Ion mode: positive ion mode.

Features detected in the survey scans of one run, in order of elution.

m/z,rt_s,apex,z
551.538,998,2.4e1,-
512.529,998,2.3e1,-
520.268,998,2.2e1,-
507.462,998,2.0e1,-
556.590,998,1.9e1,-
706.715,998,1.8e1,-
186.150,998,1.6e1,-
756.726,998,9.1e0,-
568.578,999,4.3e1,-
436.348,999,2.7e1,-
304.981,999,2.0e1,-
515.352,999,1.6e1,-
182.193,1000,3.2e1,-
591.570,1000,2.7e1,-
565.557,1000,2.6e1,-
514.535,1000,1.7e1,-
558.496,1000,1.7e1,-
518.467,1000,1.7e1,-
105.959,1000,1.4e1,-
508.936,1000,9.1e0,-
783.578,1000,4.3e1,1
146.983,1000,3.4e1,-
658.647,1000,2.7e1,-
666.698,1000,2.1e1,-
521.490,1000,1.7e1,-
700.678,1000,1.4e1,-
624.630,1001,3.6e1,-
602.563,1001,3.1e1,-
371.315,1001,2.9e1,-
171.155,1001,1.0e1,-
570.476,1001,9.1e0,-
648.654,1001,3.9e1,-
158.964,1001,3.7e1,-
215.128,1001,2.7e1,-
560.522,1001,2.3e1,-
577.560,1001,2.2e1,-
686.656,1001,2.1e1,-
186.150,1001,1.6e1,-
576.543,1002,4.1e1,-
498.899,1002,1.1e1,-
611.192,1002,1.0e1,-
578.573,1002,4.7e1,-
586.542,1002,2.7e1,-
583.601,1002,2.4e1,-
304.308,1002,1.0e1,-
574.541,1003,3.4e1,-
614.574,1003,2.3e1,-
689.664,1003,1.5e1,-
482.464,1003,1.3e1,-
257.138,1003,1.2e1,-
229.144,1003,3.1e1,-
651.672,1003,2.4e1,-
359.251,1003,1.4e1,-
555.576,1004,2.5e1,-
515.366,1004,2.4e1,-
612.646,1004,1.6e1,-
540.553,1004,3.7e1,-
510.510,1004,3.0e1,-
621.618,1004,3.0e1,-
581.590,1004,2.8e1,-
399.312,1004,2.0e1,-
586.522,1004,2.0e1,-
401.936,1004,1.7e1,-
259.159,1004,1.4e1,-
136.022,1004,1.2e1,-
331.214,1004,1.2e1,-
173.081,1004,8.1e0,-
650.655,1005,3.2e1,-
146.981,1005,2.6e1,-
678.689,1005,2.6e1,-
496.488,1005,2.0e1,-
639.671,1005,1.8e1,-
419.313,1005,1.4e1,-
105.955,1005,1.3e1,-
550.536,1005,4.7e1,-
536.517,1005,3.3e1,-
607.605,1005,3.1e1,-
563.530,1005,2.5e1,-
619.600,1005,2.3e1,-
730.718,1005,1.6e1,-
708.749,1005,1.5e1,-
215.124,1006,2.8e1,-
553.555,1006,2.4e1,-
471.331,1006,2.3e1,-
485.355,1006,1.7e1,-
170.102,1006,1.4e1,-
564.208,1006,1.3e1,-
185.117,1006,1.0e1,-
715.198,1006,8.1e0,-
672.652,1006,2.2e1,-
689.688,1006,1.5e1,-
632.614,1007,4.7e1,-
648.651,1007,4.3e1,-
614.565,1007,2.8e1,-
628.581,1007,2.8e1,-
534.506,1007,2.7e1,-
700.677,1007,2.0e1,-
359.238,1007,1.3e1,-
326.884,1007,1.2e1,-
570.604,1007,1.8e1,-
543.129,1008,4.7e1,-
616.581,1008,3.9e1,1
662.662,1008,3.8e1,-
427.301,1008,3.6e1,-
548.528,1008,3.3e1,-
539.168,1008,3.2e1,1
672.638,1008,3.1e1,-
595.604,1008,2.7e1,-
537.520,1008,2.2e1,-
550.183,1008,2.2e1,1
394.298,1008,2.0e1,-
544.122,1008,1.9e1,-
605.573,1008,1.9e1,-
685.648,1008,1.3e1,-
559.499,1008,1.2e1,-
693.715,1008,1.1e1,-
627.574,1008,1.1e1,-
576.555,1008,4.1e1,1
524.522,1008,3.0e1,-
569.580,1008,2.6e1,-
680.700,1008,2.2e1,-
520.487,1008,2.2e1,-
469.923,1008,2.0e1,-
821.551,1008,1.7e1,-
419.330,1008,1.3e1,-
170.096,1008,1.3e1,-
604.581,1009,4.9e1,-
588.556,1009,3.8e1,-
526.538,1009,3.8e1,-
674.664,1009,3.6e1,-
536.527,1009,3.2e1,-
658.630,1009,3.0e1,-
631.596,1009,2.5e1,-
642.613,1009,2.4e1,-
603.572,1009,2.1e1,-
645.622,1009,1.9e1,-
587.515,1009,1.8e1,-
338.342,1009,1.7e1,-
547.499,1009,1.6e1,-
359.250,1009,1.5e1,-
509.490,1009,1.5e1,-
406.340,1009,9.1e0,-
441.312,1009,4.7e1,-
676.671,1009,3.9e1,-
652.685,1009,3.0e1,-
691.696,1009,1.8e1,-
124.088,1009,1.7e1,-
355.281,1009,1.5e1,-
480.449,1009,1.3e1,-
406.325,1009,1.1e1,-
582.595,1010,4.5e1,-
391.283,1010,4.1e1,-
146.984,1010,2.1e1,-
706.724,1010,2.0e1,-
494.474,1010,1.9e1,-
487.368,1010,1.8e1,-
149.027,1010,1.6e1,-
428.300,1010,1.1e1,-
397.298,1010,1.0e1,-
604.588,1010,4.5e1,-
621.444,1010,3.4e1,1
591.573,1010,2.5e1,-
573.515,1010,2.3e1,-
682.650,1010,1.2e1,-
304.304,1010,1.1e1,-
630.601,1011,4.1e1,-
686.661,1011,2.8e1,-
430.924,1011,2.6e1,-
522.496,1011,2.5e1,-
619.607,1011,2.2e1,-
527.546,1011,1.4e1,-
564.557,1011,4.4e1,-
562.534,1011,4.2e1,-
536.514,1011,3.4e1,-
676.688,1011,3.1e1,-
471.330,1011,2.5e1,-
508.483,1011,2.3e1,-
559.404,1011,1.2e1,-
554.573,1012,3.8e1,-
182.192,1012,2.7e1,-
597.613,1012,2.4e1,-
684.647,1012,1.9e1,-
102.091,1012,1.9e1,-
643.596,1012,1.3e1,-
147.935,1012,1.1e1,-
638.669,1012,3.6e1,-
609.615,1012,3.4e1,-
146.980,1012,3.0e1,-
611.636,1012,2.1e1,-
539.541,1012,2.0e1,-
558.500,1012,2.0e1,-
355.290,1012,1.7e1,-
111.022,1012,1.5e1,-
498.886,1012,1.4e1,-
732.744,1012,1.2e1,-
717.725,1012,1.2e1,-
504.448,1012,1.1e1,-
571.607,1012,9.1e0,-
512.534,1013,1.9e1,-
566.899,1013,1.6e1,-
